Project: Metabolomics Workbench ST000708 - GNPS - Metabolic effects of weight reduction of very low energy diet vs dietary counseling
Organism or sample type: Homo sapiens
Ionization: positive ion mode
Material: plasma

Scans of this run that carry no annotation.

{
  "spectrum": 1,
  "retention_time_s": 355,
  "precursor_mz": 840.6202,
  "moz": [184.0726, 655.5504, 782.5672, 840.6118],
  "height": [12, 3, 100, 20]
}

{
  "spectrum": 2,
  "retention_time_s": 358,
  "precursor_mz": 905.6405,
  "moz": [341.3047, 342.3100, 627.5338, 628.5380, 888.5664],
  "height": [4, 3, 18, 100, 20]
}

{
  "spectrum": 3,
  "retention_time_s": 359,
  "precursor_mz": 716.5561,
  "moz": [125.0038, 184.0733, 185.0774, 263.2388, 518.4902, 573.4909, 575.4930, 601.5200, 609.2593, 616.1904, 617.1741, 617.2018, 698.5401, 698.5774, 699.4812, 699.5144, 716.5591],
  "height": [1, 17, 1, 1, 2, 2, 11, 33, 1, 1, 4, 2, 1, 1, 2, 1, 100]
}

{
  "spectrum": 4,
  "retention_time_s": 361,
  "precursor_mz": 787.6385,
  "moz": [124.9942, 146.9863, 184.0750, 334.1654, 476.2941, 571.4719, 601.5182, 602.5225, 603.5298, 604.4752, 604.5214, 646.4733, 646.5063, 689.4639, 727.5808, 728.4705, 729.5874, 729.6259, 731.5220, 732.5531, 744.4506, 744.4795, 754.4217, 769.5842, 770.5605],
  "height": [2, 3, 45, 8, 3, 3, 3, 49, 49, 9, 4, 7, 7, 4, 9, 38, 100, 16, 3, 6, 2, 12, 2, 9, 2]
}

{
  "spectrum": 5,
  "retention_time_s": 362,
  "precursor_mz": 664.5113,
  "moz": [273.1835, 291.1950, 365.2314, 523.4652, 549.4736, 549.4978, 647.4853, 664.5090],
  "height": [3, 5, 67, 40, 10, 4, 100, 84]
}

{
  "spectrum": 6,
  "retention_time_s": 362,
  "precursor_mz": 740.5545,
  "moz": [184.0730, 599.5010, 738.1942, 740.5472],
  "height": [19, 65, 1, 100]
}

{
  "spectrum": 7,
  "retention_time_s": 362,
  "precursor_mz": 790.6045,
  "moz": [184.0723, 369.3517, 404.3861, 603.5334, 604.5352, 605.5402, 649.5143, 732.5526],
  "height": [23, 5, 3, 15, 16, 100, 44, 81]
}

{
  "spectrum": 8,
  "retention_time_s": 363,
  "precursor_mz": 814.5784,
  "moz": [184.0705, 325.2717, 341.3036, 342.3077, 353.3047, 603.5366, 627.5219, 627.5421, 628.5389, 629.5352, 631.5103, 673.5203, 754.5342, 756.5565],
  "height": [11, 2, 2, 4, 3, 2, 4, 9, 22, 100, 3, 4, 2, 3]
}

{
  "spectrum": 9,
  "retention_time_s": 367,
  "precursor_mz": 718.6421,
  "moz": [124.9997, 184.0735, 185.0764, 700.5821, 716.3030],
  "height": [5, 100, 30, 8, 5]
}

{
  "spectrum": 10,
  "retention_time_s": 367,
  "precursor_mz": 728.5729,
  "moz": [86.0995, 125.0016, 184.0741, 502.3206, 516.5090, 556.4857, 556.5179, 573.4861, 587.5001, 669.5194, 680.4920, 680.5084, 717.5886],
  "height": [2, 3, 100, 6, 2, 3, 10, 5, 26, 3, 8, 4, 43]
}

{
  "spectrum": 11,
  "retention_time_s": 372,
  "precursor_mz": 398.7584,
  "moz": [86.0957, 124.9981, 163.0135, 295.1935, 319.1950, 320.1925],
  "height": [3, 3, 4, 9, 100, 3]
}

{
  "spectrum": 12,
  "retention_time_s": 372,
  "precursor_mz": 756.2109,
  "moz": [184.0725, 615.5263],
  "height": [100, 32]
}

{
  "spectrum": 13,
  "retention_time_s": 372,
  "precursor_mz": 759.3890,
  "moz": [86.0974, 124.9993, 166.0618, 184.0722, 184.8561, 184.9614, 185.0743, 496.3375, 497.3407, 503.3292, 576.5031, 757.1506],
  "height": [5, 12, 3, 100, 6, 7, 41, 4, 5, 2, 3, 21]
}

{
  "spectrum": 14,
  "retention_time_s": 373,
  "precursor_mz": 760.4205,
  "moz": [86.0977, 124.9996, 184.0729, 185.0756, 186.0773, 758.1497],
  "height": [2, 6, 100, 53, 27, 13]
}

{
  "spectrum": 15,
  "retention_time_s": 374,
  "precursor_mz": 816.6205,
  "moz": [184.0729, 631.5571, 758.5682],
  "height": [15, 9, 100]
}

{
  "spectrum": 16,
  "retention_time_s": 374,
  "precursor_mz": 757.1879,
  "moz": [184.0719],
  "height": [100]
}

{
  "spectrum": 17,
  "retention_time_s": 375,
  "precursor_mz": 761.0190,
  "moz": [124.9995, 184.0734, 185.0762, 186.0777, 758.1543],
  "height": [4, 100, 31, 15, 2]
}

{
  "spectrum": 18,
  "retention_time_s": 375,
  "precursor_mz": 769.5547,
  "moz": [184.0724, 502.3346, 575.4988, 597.4812, 628.5317, 721.4790, 758.5675, 759.5736],
  "height": [28, 3, 3, 12, 2, 16, 100, 15]
}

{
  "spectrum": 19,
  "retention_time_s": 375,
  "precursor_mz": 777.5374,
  "moz": [163.0192, 184.0753, 319.1960, 338.2769, 443.2539, 478.3283, 479.3069, 479.3347, 502.2535, 502.3271, 503.3323, 575.5034, 576.4970, 592.5419, 637.4272, 649.4177, 649.4524, 649.9244, 664.2717, 718.4835, 737.4247, 737.4495, 758.5782, 775.0541, 777.5386],
  "height": [1, 1, 1, 1, 1, 12, 1, 1, 1, 14, 2, 6, 1, 1, 1, 4, 1, 1, 2, 1, 1, 1, 1, 1, 100]
}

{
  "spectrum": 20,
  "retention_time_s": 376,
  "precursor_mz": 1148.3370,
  "moz": [184.0675, 184.0772, 597.4750, 721.4824, 758.5684, 759.5769, 780.5477, 781.5334, 781.5619, 1148.3342],
  "height": [4, 3, 2, 10, 75, 11, 100, 4, 10, 46]
}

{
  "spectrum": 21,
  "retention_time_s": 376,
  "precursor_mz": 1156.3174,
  "moz": [184.0712, 478.3367, 502.3147, 502.3262, 579.5100, 579.5364, 671.0243, 721.4758, 758.5436, 758.5750, 759.5630, 760.5815, 764.5610, 777.5078, 777.5422, 778.0273, 780.5373, 782.5554, 784.5757, 784.6001, 785.5747, 806.5496, 808.5604, 1152.6165, 1156.3213],
  "height": [1, 2, 1, 1, 1, 2, 1, 2, 4, 2, 4, 1, 2, 1, 2, 2, 1, 1, 12, 4, 3, 4, 2, 1, 100]
}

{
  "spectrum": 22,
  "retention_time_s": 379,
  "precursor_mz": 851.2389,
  "moz": [184.0675, 184.0809, 282.0551, 340.9946, 355.0674, 356.0693, 371.0950, 372.1051, 429.0802, 445.1295, 446.1214, 579.5433, 652.5516, 652.5724, 666.5365, 764.5494, 791.2025, 791.5082, 791.5380, 791.5995, 792.5707, 793.5854, 793.5973, 793.6104, 796.4974, 809.5823, 816.2181, 851.2484],
  "height": [4, 2, 3, 3, 37, 33, 11, 17, 2, 12, 9, 21, 6, 2, 7, 8, 9, 4, 2, 22, 7, 20, 4, 6, 2, 9, 31, 100]
}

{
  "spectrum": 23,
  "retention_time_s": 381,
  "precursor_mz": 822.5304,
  "moz": [162.9563, 184.0734, 338.3045, 387.2888, 436.2843, 637.5499, 639.4764, 762.4703, 763.4653, 792.5273, 822.5426],
  "height": [1, 1, 2, 10, 1, 1, 1, 4, 12, 1, 100]
}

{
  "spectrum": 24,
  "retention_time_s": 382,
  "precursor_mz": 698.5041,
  "moz": [67.0574, 161.1268, 279.2673, 335.2589, 337.2685, 337.2878, 362.2469, 363.1097, 364.2618, 438.3018, 458.2618, 458.2723, 557.4989, 680.5079],
  "height": [2, 2, 4, 100, 2, 4, 10, 3, 61, 3, 2, 9, 40, 14]
}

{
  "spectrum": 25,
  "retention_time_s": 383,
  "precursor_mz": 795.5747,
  "moz": [146.9817, 184.0731, 198.9760, 528.3372, 580.5383, 590.5211, 612.4987, 623.4850, 623.5051, 626.5278, 736.4826, 736.5118, 747.4927, 747.5439, 784.5826, 785.5776, 795.5716],
  "height": [1, 8, 1, 1, 1, 2, 3, 1, 2, 1, 3, 2, 4, 1, 35, 3, 100]
}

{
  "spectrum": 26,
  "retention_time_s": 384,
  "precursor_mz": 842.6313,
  "moz": [184.0730, 656.5648, 657.5699, 784.5836, 842.6260],
  "height": [11, 3, 20, 100, 32]
}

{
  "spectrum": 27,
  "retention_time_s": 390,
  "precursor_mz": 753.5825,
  "moz": [184.0726, 530.5461, 570.5234, 580.5422, 694.5157, 705.4819, 742.5674, 743.5808, 753.5774],
  "height": [12, 2, 11, 3, 21, 19, 72, 11, 100]
}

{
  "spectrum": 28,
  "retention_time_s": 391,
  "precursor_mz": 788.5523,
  "moz": [146.9825, 603.5331, 605.4859, 625.5159, 625.5476, 647.4971, 729.4801, 745.4787, 788.5491],
  "height": [1, 12, 3, 1, 1, 4, 17, 2, 100]
}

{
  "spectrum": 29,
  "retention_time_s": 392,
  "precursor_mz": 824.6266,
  "moz": [184.0729, 388.2952, 641.4238, 737.5771, 764.5719, 766.5736, 766.6293, 821.9774],
  "height": [20, 2, 4, 3, 3, 100, 5, 3]
}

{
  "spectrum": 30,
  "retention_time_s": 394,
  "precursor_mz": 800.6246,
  "moz": [184.0725, 742.5732, 800.6209],
  "height": [14, 100, 29]
}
